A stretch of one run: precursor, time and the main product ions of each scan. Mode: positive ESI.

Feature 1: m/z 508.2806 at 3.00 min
mz: [70.0298,120.0539,129.0758,136.0497,137.0507,147.0898,148.9878,155.0573,183.1291,217.1162,226.1394,233.1118,244.1505,245.1122,245.1512,252.1187,261.1093,337.2137,338.2172,365.2090,366.2136,426.7448]
I: [0.31,0.26,0.15,0.73,0.13,0.17,0.12,0.45,0.35,0.67,0.19,0.25,1.00,0.25,0.12,0.34,0.30,0.81,0.13,0.37,0.11,0.13]

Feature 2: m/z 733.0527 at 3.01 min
mz: [115.0085,127.0598,129.0769,130.9750,148.9875,167.0004,227.0834,377.0088,386.0123,397.0224,602.0153,622.0301,623.0297,644.0112,697.9891]
I: [0.05,0.06,0.04,0.41,0.43,0.24,0.04,0.53,0.11,0.05,0.09,1.00,0.14,0.57,0.05]

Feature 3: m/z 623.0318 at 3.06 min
mz: [125.9640,289.9310,329.9482,331.9437,333.9409,351.9507,353.9475,373.9562,393.9631,413.9705,415.9662,455.9821,457.9785,475.9902,477.9854,478.9827,540.0035,541.0062,558.0143,623.0313]
I: [0.04,0.07,0.04,0.13,0.04,0.09,0.04,0.04,0.21,0.14,0.14,0.19,0.07,0.21,0.36,0.05,0.96,0.10,0.31,1.00]

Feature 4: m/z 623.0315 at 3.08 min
mz: [269.9235,287.9346,289.9312,290.9151,291.9265,331.9436,351.9507,353.9461,373.9561,393.9637,395.9597,413.9703,415.9662,455.9827,457.9777,475.9895,477.9846,478.9820,540.0036,541.0067,558.0147,623.0314]
I: [0.05,0.04,0.09,0.04,0.04,0.13,0.09,0.05,0.04,0.23,0.05,0.15,0.15,0.20,0.06,0.22,0.38,0.04,0.99,0.10,0.34,1.00]

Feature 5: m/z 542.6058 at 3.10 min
mz: [70.0299,84.0106,84.0488,120.0535,129.0760,136.0504,166.0631,169.1109,170.1159,181.0763,197.1089,217.1172,226.1380,240.1170,245.1135,263.1249,264.1260,326.1613,341.1715,371.1974,405.1707,519.2561]
I: [0.27,0.05,0.13,0.07,0.17,0.19,0.07,0.37,0.07,0.06,0.15,0.05,0.17,0.05,0.05,1.00,0.15,0.08,0.07,0.05,0.09,0.06]

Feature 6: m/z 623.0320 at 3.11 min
mz: [269.9236,287.9350,289.9315,290.9149,291.9260,331.9435,351.9511,353.9476,373.9559,393.9631,395.9599,413.9712,415.9669,455.9827,457.9788,475.9898,477.9850,478.9840,540.0038,541.0059,558.0155,623.0315]
I: [0.05,0.05,0.06,0.04,0.04,0.14,0.09,0.05,0.04,0.24,0.05,0.14,0.15,0.20,0.06,0.24,0.37,0.04,0.95,0.11,0.33,1.00]

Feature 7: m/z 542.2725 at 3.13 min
mz: [70.0298,84.0475,86.0278,110.0424,120.0531,129.0766,130.9757,136.0489,169.1109,181.0753,195.0912,197.1106,217.1150,226.1384,240.1171,261.1093,263.1244,264.1259,341.1711,405.1742,510.2550,519.2545]
I: [0.28,0.07,0.12,0.09,0.21,0.20,0.10,0.21,0.35,0.09,0.08,0.19,0.14,0.15,0.15,0.08,1.00,0.23,0.09,0.12,0.08,0.09]

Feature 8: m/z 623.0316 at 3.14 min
mz: [125.9648,287.9359,289.9301,290.9161,291.9266,331.9437,333.9384,351.9507,353.9468,393.9636,395.9601,413.9708,415.9655,455.9828,457.9795,475.9894,477.9850,478.9812,540.0042,541.0062,558.0146,623.0321]
I: [0.04,0.04,0.07,0.05,0.04,0.12,0.05,0.09,0.05,0.23,0.04,0.15,0.13,0.18,0.07,0.24,0.38,0.04,0.96,0.11,0.33,1.00]

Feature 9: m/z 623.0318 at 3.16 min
mz: [269.9232,287.9354,289.9300,290.9148,291.9264,331.9434,351.9503,353.9458,373.9570,393.9628,395.9617,413.9705,415.9661,455.9832,457.9786,475.9903,477.9850,478.9854,540.0039,541.0057,558.0153,623.0313]
I: [0.04,0.05,0.08,0.05,0.04,0.13,0.10,0.06,0.04,0.24,0.04,0.15,0.13,0.20,0.07,0.21,0.37,0.04,0.97,0.10,0.30,1.00]

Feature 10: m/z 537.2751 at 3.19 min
mz: [70.0300,84.0477,120.0537,129.0761,136.0494,166.0634,169.1122,181.0777,197.1083,209.0749,217.1167,226.1385,240.1187,245.1111,258.1305,263.1246,264.1274,326.1616,371.1694,389.1798,502.2596,511.2635]
I: [0.25,0.20,0.15,0.31,0.15,0.12,0.20,0.08,0.09,0.07,0.08,0.20,0.13,0.14,0.08,1.00,0.13,0.08,0.08,0.14,0.07,0.07]

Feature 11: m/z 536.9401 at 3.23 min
mz: [70.0297,84.0480,86.0636,102.0249,120.0532,129.0749,130.9750,136.0495,166.0648,169.1120,181.0769,197.1094,217.1161,226.1366,240.1201,245.1118,261.1059,263.1239,264.1281,326.1571,389.1830,390.1857]
I: [0.22,0.17,0.09,0.09,0.24,0.27,0.08,0.17,0.14,0.28,0.09,0.22,0.15,0.29,0.09,0.09,0.08,1.00,0.16,0.12,0.14,0.09]

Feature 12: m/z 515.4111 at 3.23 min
mz: [70.0300,84.0478,88.9737,114.9931,120.0510,130.9751,133.0043,136.0510,142.9916,143.9930,148.9881,161.0034,171.1296,185.0685,209.0757,211.1275,226.1373,245.0986,247.0700,342.1668,428.2609,455.2598]
I: [0.11,0.05,0.18,0.19,0.05,0.15,0.06,0.06,1.00,0.06,0.19,0.08,0.10,0.05,0.09,0.08,0.05,0.09,0.05,0.08,0.05,0.06]

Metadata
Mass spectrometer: impact HD
Run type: pooled QC
Dataset: Human Skin Microbiome Isolates
